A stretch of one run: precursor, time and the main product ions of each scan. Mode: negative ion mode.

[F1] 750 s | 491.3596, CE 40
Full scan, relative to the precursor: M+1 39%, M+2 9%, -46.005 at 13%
{"mz": [51.6834,55.2719,56.1001,76.4915,81.4791,87.9838,90.2484,96.2840,190.2999,246.0780,301.7959],
 "y": [43,39,39,45,44,38,45,45,50,44,100]}

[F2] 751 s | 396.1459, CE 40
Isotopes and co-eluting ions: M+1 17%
{"mz": [61.9870,183.0115,184.0183,301.7870,311.1687,311.2102,396.1456],
 "y": [17,27,4,7,100,4,13]}

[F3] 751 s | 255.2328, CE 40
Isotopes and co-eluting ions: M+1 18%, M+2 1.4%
{"mz": [209.9578,255.2326],
 "y": [1,100]}

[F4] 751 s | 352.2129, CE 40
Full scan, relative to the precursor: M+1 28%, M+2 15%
{"mz": [59.0126,98.0237,99.0802,193.1600,221.1545,235.1221,266.2136,292.3456,301.7976,323.8903],
 "y": [59,53,61,68,100,79,100,28,65,31]}

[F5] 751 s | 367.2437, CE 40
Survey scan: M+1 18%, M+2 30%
{"mz": [61.9873,96.9593,301.7785],
 "y": [48,100,73]}

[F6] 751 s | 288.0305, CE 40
{"mz": [59.0125,158.9379,203.9725,227.9732],
 "y": [100,5,5,6]}

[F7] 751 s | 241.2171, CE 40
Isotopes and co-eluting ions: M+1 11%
{"mz": [59.0126,135.0353,156.9611,199.0074,218.9884,225.0272,241.2168],
 "y": [28,6,18,7,6,6,100]}

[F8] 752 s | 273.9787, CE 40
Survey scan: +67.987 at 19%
{"mz": [59.0125,59.0640,138.0244,158.9381,203.9726,217.1112,229.9898,260.9705],
 "y": [100,8,9,23,41,41,10,9]}

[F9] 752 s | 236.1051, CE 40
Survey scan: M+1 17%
{"mz": [59.0127,64.0515,79.9563,148.0524,165.0907,177.0914,192.1152,236.1049],
 "y": [21,7,16,12,8,44,30,100]}

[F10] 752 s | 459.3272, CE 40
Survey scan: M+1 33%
{"mz": [116.1077,139.8203,249.7465,275.3311,403.2579,459.3273],
 "y": [5,6,6,6,6,100]}

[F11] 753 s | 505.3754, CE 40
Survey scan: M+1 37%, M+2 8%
{"mz": [59.0125,295.2515,301.7983,445.3535],
 "y": [100,4,4,6]}

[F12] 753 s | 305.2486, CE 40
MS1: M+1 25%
{"mz": [54.0539,79.9559,111.0197,213.9584,301.7927,305.2489],
 "y": [5,29,5,5,10,100]}

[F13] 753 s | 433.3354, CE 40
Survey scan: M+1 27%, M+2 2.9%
{"mz": [59.0126],
 "y": [100]}

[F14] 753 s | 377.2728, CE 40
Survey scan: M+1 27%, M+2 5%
{"mz": [65.8040,73.6017,106.7276,152.9069,204.0753,279.7862],
 "y": [81,83,89,100,87,95]}

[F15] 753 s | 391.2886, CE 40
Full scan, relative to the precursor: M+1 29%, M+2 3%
{"mz": [59.0125],
 "y": [100]}

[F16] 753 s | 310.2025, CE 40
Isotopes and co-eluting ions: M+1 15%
{"mz": [96.9591,98.0235,248.2015,266.2126,282.8561,301.7941],
 "y": [20,100,12,20,5,10]}

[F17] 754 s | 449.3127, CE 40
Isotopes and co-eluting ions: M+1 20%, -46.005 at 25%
{"mz": [51.9536,58.0467,178.0672,209.0795,301.7985,306.1824],
 "y": [33,40,35,41,100,37]}

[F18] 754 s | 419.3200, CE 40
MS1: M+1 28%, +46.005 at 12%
{"mz": [59.0127,70.9355,272.9669,301.7931],
 "y": [100,29,38,60]}

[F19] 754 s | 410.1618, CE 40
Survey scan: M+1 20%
{"mz": [61.9872,66.9376,183.0113,301.7795,325.1407,325.1841,361.7400,393.7852,410.1629],
 "y": [12,4,27,6,7,100,4,4,11]}

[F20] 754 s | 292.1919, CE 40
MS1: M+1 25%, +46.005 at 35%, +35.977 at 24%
{"mz": [59.0128,61.9871,66.9564,79.9561,98.0236,136.0882,193.1590,207.0129,235.1209,236.7314,248.2026,288.1686,292.1934],
 "y": [20,82,10,10,48,45,100,15,20,11,65,11,41]}

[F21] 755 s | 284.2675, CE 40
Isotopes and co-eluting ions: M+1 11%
{"mz": [91.1056,139.8588,267.9509,284.2677],
 "y": [2,2,3,100]}

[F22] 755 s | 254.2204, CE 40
{"mz": [70.9065,151.0965,254.2202],
 "y": [5,5,100]}

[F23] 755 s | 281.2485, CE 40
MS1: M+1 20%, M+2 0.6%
{"mz": [281.1540,281.2485,281.3238],
 "y": [1,100,1]}

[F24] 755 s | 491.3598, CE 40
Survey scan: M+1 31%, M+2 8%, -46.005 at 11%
{"mz": [53.0669,202.0414,301.7988,429.3759],
 "y": [53,77,100,73]}

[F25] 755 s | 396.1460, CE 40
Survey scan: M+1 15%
{"mz": [61.9872,92.0341,145.0425,151.9953,174.8935,183.0117,301.7894,311.1687,396.1458],
 "y": [16,3,4,3,4,21,6,100,12]}

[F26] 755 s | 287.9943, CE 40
{"mz": [59.0125,158.9379,203.9734,227.9727],
 "y": [100,5,5,7]}

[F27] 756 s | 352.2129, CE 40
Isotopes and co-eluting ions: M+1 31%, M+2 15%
{"mz": [58.0777,59.0127,99.0807,140.0851,193.1592,221.1549,232.8505,235.1187,266.2132,301.7821],
 "y": [24,66,43,23,46,66,23,50,100,47]}

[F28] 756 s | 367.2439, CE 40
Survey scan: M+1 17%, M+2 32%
{"mz": [61.0121,86.0167,96.9587,135.9367,224.2346,225.7461,297.8223,301.7812],
 "y": [64,78,70,62,58,65,74,100]}

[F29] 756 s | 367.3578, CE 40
{"mz": [298.7305,301.7937,367.3586],
 "y": [7,11,100]}

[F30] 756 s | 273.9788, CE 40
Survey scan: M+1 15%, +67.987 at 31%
{"mz": [59.0125,65.9175,120.9718,158.9379,173.0952,203.9724,217.1099,229.9881,265.9562],
 "y": [100,7,6,25,7,42,34,19,7]}

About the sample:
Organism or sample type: Homo sapiens; Rickettsia parkeri
Mass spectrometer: Thermo Q Exactive HF hybrid Orbitrap
Study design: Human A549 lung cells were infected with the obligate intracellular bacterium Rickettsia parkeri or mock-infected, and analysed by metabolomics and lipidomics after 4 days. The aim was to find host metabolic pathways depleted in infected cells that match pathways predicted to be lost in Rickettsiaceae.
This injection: time: 4 days; strain: A549; material: A549 cells; treatment: Rickettsia parkeri infection
Project: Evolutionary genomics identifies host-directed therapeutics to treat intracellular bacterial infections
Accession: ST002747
